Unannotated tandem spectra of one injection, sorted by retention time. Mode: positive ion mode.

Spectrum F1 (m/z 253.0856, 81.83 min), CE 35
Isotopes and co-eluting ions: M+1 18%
mz = { 237.997, 235.188, 225.036, 217.156, 212.116, 211.079, 209.094, 207.140, 197.083, 195.154, 194.109, 193.189, 191.025, 183.025, 179.173, 176.996, 175.083, 169.122, 167.051, 151.953, 150.972, 135.131, 128.966, 123.079, 121.100, 118.969, 96.906, 95.084 };
intensity = { 36, 35, 46, 8, 6, 17, 5, 6, 15, 8, 48, 31, 4, 3, 9, 4, 5, 7, 8, 8, 100, 4, 12, 7, 4, 4, 4, 5 };

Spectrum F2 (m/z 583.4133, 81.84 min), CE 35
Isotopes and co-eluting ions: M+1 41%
mz = { 565.477, 547.423, 509.468, 491.476, 477.404, 425.432, 399.398, 385.336, 377.292, 375.441, 364.313, 357.208, 331.358, 287.299, 261.292, 249.210, 247.223, 235.232, 223.101, 221.134, 209.142, 207.141, 195.113, 189.182 };
intensity = { 22, 3, 3, 100, 5, 12, 5, 4, 7, 2, 5, 2, 2, 2, 2, 3, 3, 2, 2, 12, 3, 3, 3, 2 };

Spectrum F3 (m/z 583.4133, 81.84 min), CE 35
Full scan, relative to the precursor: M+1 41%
mz = { 566.601, 565.519, 547.504, 509.465, 492.428, 491.421, 477.406, 426.354, 425.339, 399.431, 391.291, 390.255, 385.392, 378.349, 377.374, 375.423, 359.409, 357.360, 285.222, 249.248, 247.263, 235.224, 222.130, 221.073, 209.104, 207.204, 203.108, 183.072 };
intensity = { 9, 24, 5, 3, 30, 100, 6, 4, 13, 5, 3, 3, 5, 3, 6, 4, 3, 3, 3, 3, 4, 4, 3, 20, 3, 3, 3, 2 };

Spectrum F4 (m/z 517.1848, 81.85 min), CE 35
mz = { 508.416, 499.507, 337.318, 323.159, 291.174, 205.125, 199.225, 161.028 };
intensity = { 2, 11, 2, 100, 40, 3, 2, 9 };

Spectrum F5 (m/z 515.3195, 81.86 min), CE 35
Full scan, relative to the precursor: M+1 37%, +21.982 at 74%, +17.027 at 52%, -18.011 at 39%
mz = { 505.916, 497.244, 492.774, 487.043, 483.341, 480.040, 479.068, 471.420, 455.306, 405.251, 387.187, 385.223, 380.112, 378.736, 371.059, 351.291, 323.074, 317.292, 314.148, 311.198, 297.249, 291.204, 265.135, 205.208, 201.037, 191.128, 175.026, 161.106 };
intensity = { 11, 100, 12, 12, 93, 7, 28, 15, 25, 15, 10, 10, 9, 8, 8, 12, 19, 7, 8, 9, 70, 22, 8, 42, 9, 8, 16, 15 };

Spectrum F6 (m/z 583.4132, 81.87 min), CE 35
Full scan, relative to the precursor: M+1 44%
mz = { 566.555, 565.469, 547.568, 527.271, 509.533, 492.433, 491.426, 477.358, 430.399, 425.356, 399.398, 385.425, 378.426, 377.339, 375.402, 364.332, 359.193, 285.254, 261.227, 249.221, 247.252, 237.227, 235.236, 222.085, 221.055, 209.217, 207.173, 203.096 };
intensity = { 10, 24, 3, 3, 5, 41, 100, 5, 3, 13, 4, 4, 3, 7, 3, 4, 4, 4, 3, 4, 3, 3, 5, 3, 20, 5, 3, 3 };

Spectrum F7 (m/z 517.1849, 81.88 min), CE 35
mz = { 499.479, 498.668, 481.270, 377.884, 323.106, 291.121, 161.013 };
intensity = { 11, 8, 2, 2, 100, 38, 6 };

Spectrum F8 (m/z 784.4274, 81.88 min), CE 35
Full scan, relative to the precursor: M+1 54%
mz = { 766.394, 622.434, 604.428 };
intensity = { 3, 100, 17 };

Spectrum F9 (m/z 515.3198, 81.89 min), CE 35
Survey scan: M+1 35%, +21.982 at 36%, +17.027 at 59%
mz = { 498.477, 497.313, 485.235, 483.322, 479.665, 478.984, 469.262, 464.019, 457.129, 453.060, 443.352, 431.473, 401.323, 391.287, 381.292, 375.019, 363.264, 353.167, 351.258, 336.955, 329.340, 317.252, 297.204, 291.167, 265.307, 204.967, 175.135, 161.144 };
intensity = { 7, 100, 8, 68, 8, 9, 8, 8, 18, 7, 7, 7, 8, 8, 11, 8, 9, 12, 8, 12, 7, 8, 37, 21, 12, 32, 15, 7 };

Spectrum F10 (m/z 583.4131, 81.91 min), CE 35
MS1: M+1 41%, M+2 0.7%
mz = { 567.496, 566.506, 548.438, 510.428, 493.559, 492.441, 491.431, 478.380, 439.446, 426.465, 425.440, 400.415, 386.372, 378.296, 377.365, 376.360, 287.320, 261.269, 249.302, 248.241, 235.209, 222.117, 221.137, 210.150, 207.185, 197.127, 195.169, 175.095 };
intensity = { 10, 28, 4, 3, 22, 100, 16, 6, 2, 9, 5, 5, 4, 7, 4, 4, 2, 2, 3, 3, 3, 8, 12, 3, 4, 2, 3, 2 };

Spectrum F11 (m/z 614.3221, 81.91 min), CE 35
mz = { 597.521, 596.445, 595.515, 593.504, 587.359, 582.765, 577.404, 573.286, 572.244, 568.580, 567.746, 565.865, 555.211, 554.281, 553.174, 539.383, 537.401, 515.933, 486.367, 473.843, 461.048, 434.850, 432.072, 421.157, 379.402, 328.196, 308.372, 276.218 };
intensity = { 13, 78, 100, 17, 13, 11, 27, 18, 13, 21, 11, 15, 19, 18, 12, 15, 21, 12, 15, 14, 13, 13, 20, 17, 15, 15, 14, 15 };

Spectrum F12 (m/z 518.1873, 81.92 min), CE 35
mz = { 509.068, 503.296, 501.360, 500.539, 499.883, 486.370, 485.323, 481.364, 477.141, 475.083, 474.261, 472.328, 471.512, 447.346, 440.435, 389.185, 351.061, 337.369, 335.399, 324.874, 324.163, 323.126, 304.994, 292.129, 291.157, 184.112, 162.124, 160.960 };
intensity = { 7, 3, 3, 36, 33, 7, 4, 4, 4, 3, 6, 5, 5, 4, 3, 4, 3, 3, 3, 3, 100, 55, 4, 34, 24, 14, 5, 5 };

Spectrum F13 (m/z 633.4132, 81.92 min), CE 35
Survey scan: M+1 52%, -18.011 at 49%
mz = { 616.503, 615.439, 614.580, 600.422, 599.606, 598.492, 597.682, 596.943, 587.086, 582.570, 573.385, 556.555, 546.853, 541.432, 534.249, 508.619, 494.678, 465.486, 455.490, 408.435, 390.318, 329.361, 312.321, 287.303, 247.141, 237.259, 234.219, 221.238 };
intensity = { 20, 27, 9, 100, 17, 6, 4, 4, 4, 5, 10, 6, 4, 4, 12, 5, 4, 5, 7, 4, 5, 5, 6, 6, 4, 4, 5, 9 };

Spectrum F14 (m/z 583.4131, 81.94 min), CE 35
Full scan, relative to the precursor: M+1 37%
mz = { 567.502, 566.524, 548.512, 528.362, 510.186, 493.517, 492.501, 491.395, 478.483, 444.494, 427.425, 426.413, 425.458, 400.427, 391.294, 390.479, 386.364, 378.323, 377.419, 376.383, 375.313, 365.352, 292.250, 286.230, 248.171, 222.111, 221.126, 209.180 };
intensity = { 12, 32, 5, 4, 4, 34, 100, 24, 4, 4, 3, 17, 4, 3, 4, 4, 4, 7, 4, 6, 4, 4, 3, 3, 4, 9, 14, 3 };

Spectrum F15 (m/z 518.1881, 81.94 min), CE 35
mz = { 500.390, 499.442, 490.102, 487.490, 481.948, 469.657, 466.344, 459.404, 457.467, 433.503, 429.286, 418.693, 379.100, 376.281, 364.381, 337.269, 328.955, 324.157, 323.077, 292.247, 291.167, 283.158, 277.159, 236.154, 196.143, 191.033, 184.128, 161.038 };
intensity = { 75, 26, 3, 3, 7, 4, 4, 3, 4, 3, 3, 4, 5, 3, 4, 5, 3, 100, 62, 42, 28, 3, 3, 5, 3, 3, 16, 10 };

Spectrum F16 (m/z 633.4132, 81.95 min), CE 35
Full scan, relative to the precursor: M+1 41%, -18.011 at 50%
mz = { 616.431, 615.397, 614.565, 600.480, 599.775, 598.522, 597.303, 587.153, 582.625, 581.831, 573.382, 570.383, 556.504, 541.378, 534.604, 521.022, 508.348, 494.486, 461.516, 455.414, 442.350, 418.714, 402.317, 380.374, 341.301, 299.199, 289.162, 221.159 };
intensity = { 19, 28, 4, 100, 18, 6, 5, 3, 4, 3, 4, 3, 5, 4, 5, 3, 9, 3, 3, 5, 10, 3, 3, 3, 3, 3, 4, 22 };

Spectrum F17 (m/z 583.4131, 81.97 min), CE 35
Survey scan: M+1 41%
mz = { 567.589, 566.514, 548.496, 528.469, 510.475, 493.401, 492.467, 491.583, 478.465, 430.393, 426.373, 400.437, 386.336, 385.286, 378.390, 377.329, 376.302, 360.383, 358.390, 261.327, 247.225, 223.201, 222.098, 221.138, 209.196, 207.089, 203.150, 195.122 };
intensity = { 9, 36, 3, 3, 5, 34, 100, 28, 10, 4, 12, 3, 6, 5, 8, 3, 4, 3, 4, 3, 3, 4, 10, 17, 3, 3, 3, 3 };

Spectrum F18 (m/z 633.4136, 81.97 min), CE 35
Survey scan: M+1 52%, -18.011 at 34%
mz = { 616.614, 615.447, 614.459, 600.473, 599.644, 598.503, 597.086, 573.482, 556.623, 541.332, 534.516, 494.437, 466.397, 455.369, 442.352, 425.186, 379.406, 365.418, 329.249, 327.263, 313.196, 312.343, 301.279, 247.132, 237.211, 234.155, 221.065, 203.238 };
intensity = { 12, 22, 6, 100, 16, 4, 4, 5, 6, 3, 3, 3, 2, 5, 7, 4, 2, 4, 2, 3, 2, 4, 2, 3, 4, 3, 17, 2 };

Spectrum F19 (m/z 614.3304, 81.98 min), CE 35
mz = { 605.481, 597.199, 596.458, 595.682, 594.440, 592.616, 586.543, 578.837, 568.588, 565.600, 554.077, 552.606, 541.374, 534.997, 526.998, 525.563, 511.307, 499.432, 451.480, 441.231, 429.349, 425.664, 405.427, 372.414, 368.290, 353.163, 327.781, 270.225 };
intensity = { 11, 11, 66, 100, 10, 9, 15, 12, 10, 11, 9, 14, 21, 19, 11, 10, 9, 15, 9, 9, 13, 14, 17, 13, 12, 10, 10, 10 };

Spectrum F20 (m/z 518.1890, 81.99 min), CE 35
mz = { 509.526, 508.588, 500.506, 499.560, 489.922, 486.392, 483.099, 474.188, 457.870, 431.129, 428.408, 425.495, 415.050, 338.068, 335.073, 324.203, 323.171, 299.285, 293.183, 292.231, 291.184, 282.736, 277.145, 267.182, 199.032, 193.030, 184.119, 162.165 };
intensity = { 4, 4, 33, 30, 3, 4, 4, 3, 3, 5, 3, 5, 3, 3, 4, 100, 34, 5, 4, 37, 23, 3, 3, 3, 4, 3, 7, 5 };

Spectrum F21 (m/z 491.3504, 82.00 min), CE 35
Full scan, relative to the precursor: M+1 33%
mz = { 473.403, 417.339, 399.416, 385.413, 338.268, 337.338, 325.314, 311.372, 283.241, 265.104, 261.258, 239.123, 237.264, 227.212, 225.103, 223.166, 221.072, 209.032, 203.173, 201.188, 199.135, 187.164, 185.121, 183.141, 173.187, 171.135, 165.133, 163.098 };
intensity = { 31, 5, 100, 36, 6, 5, 7, 5, 16, 16, 6, 5, 6, 7, 6, 6, 22, 15, 7, 5, 5, 9, 5, 7, 7, 7, 7, 5 };

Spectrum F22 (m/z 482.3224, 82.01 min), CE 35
mz = { 464.392, 436.328, 184.001 };
intensity = { 100, 2, 42 };

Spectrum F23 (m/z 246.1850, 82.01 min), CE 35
mz = { 232.097, 190.144, 147.987, 125.045, 121.989, 105.015 };
intensity = { 4, 3, 19, 2, 100, 65 };

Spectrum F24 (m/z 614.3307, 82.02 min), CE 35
mz = { 598.909, 596.534, 595.625, 590.951, 581.373, 579.025, 577.548, 569.664, 556.340, 555.242, 554.103, 553.399, 548.403, 544.341, 523.215, 498.500, 486.481, 477.200, 451.071, 437.438, 426.501, 418.420, 405.197, 395.399, 367.435, 328.096, 315.291, 309.985 };
intensity = { 30, 51, 100, 12, 21, 22, 26, 20, 11, 21, 13, 12, 12, 13, 10, 10, 12, 23, 16, 15, 11, 17, 13, 12, 16, 12, 11, 12 };

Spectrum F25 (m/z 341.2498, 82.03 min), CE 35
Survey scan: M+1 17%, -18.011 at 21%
mz = { 323.265, 305.318, 299.317, 247.295, 217.130, 161.081, 149.015, 146.922, 135.115, 121.088 };
intensity = { 100, 3, 2, 5, 2, 2, 2, 2, 5, 4 };

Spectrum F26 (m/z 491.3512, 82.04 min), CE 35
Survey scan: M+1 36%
mz = { 473.346, 455.303, 417.287, 399.351, 385.410, 381.389, 338.264, 325.379, 311.245, 299.300, 293.285, 287.178, 283.163, 265.265, 237.152, 225.144, 223.197, 221.133, 209.171, 203.160, 195.113, 187.188, 184.990, 183.100, 175.181, 173.042, 171.066, 165.122 };
intensity = { 35, 5, 6, 100, 42, 5, 8, 8, 5, 8, 6, 5, 23, 19, 5, 6, 6, 21, 14, 9, 8, 9, 7, 7, 6, 5, 6, 8 };

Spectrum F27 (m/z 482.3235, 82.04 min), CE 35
mz = { 464.401, 184.027 };
intensity = { 100, 38 };

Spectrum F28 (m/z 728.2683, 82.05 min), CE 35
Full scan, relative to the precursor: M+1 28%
mz = { 716.196, 711.752, 710.448, 709.415, 692.667, 691.661, 687.449, 686.332, 677.565, 667.260, 666.272, 665.439, 652.720, 643.610, 636.133, 629.528, 628.083, 627.137, 607.551, 576.473, 571.736, 563.466, 559.309, 475.227, 465.400, 425.417, 416.673, 347.157 };
intensity = { 33, 51, 93, 100, 22, 18, 47, 23, 20, 20, 39, 16, 16, 24, 20, 22, 22, 20, 17, 16, 21, 16, 28, 24, 29, 20, 20, 17 };

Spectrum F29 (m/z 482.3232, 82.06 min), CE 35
mz = { 464.393, 184.107 };
intensity = { 100, 34 };

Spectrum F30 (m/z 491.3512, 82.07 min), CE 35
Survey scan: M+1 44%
mz = { 473.420, 455.331, 399.327, 385.397, 338.356, 337.372, 325.262, 311.342, 283.226, 265.272, 261.223, 239.163, 227.219, 225.187, 223.067, 221.149, 209.235, 203.110, 199.102, 195.176, 187.138, 185.184, 183.190, 175.170, 173.226, 171.112, 165.088, 157.043 };
intensity = { 37, 5, 100, 41, 8, 8, 5, 5, 20, 13, 5, 7, 5, 5, 8, 25, 18, 7, 6, 6, 10, 7, 8, 7, 6, 8, 7, 5 };

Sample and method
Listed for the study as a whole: Petroselinum crispum, blank sample
Acquired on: LTQ-FT (Thermo Fisher Scientific)
Sample: cultivar: Paramount; treatment: cultivation shelf grown; organism: Petroselinum crispum
Title: LC-MS analysis of parsley
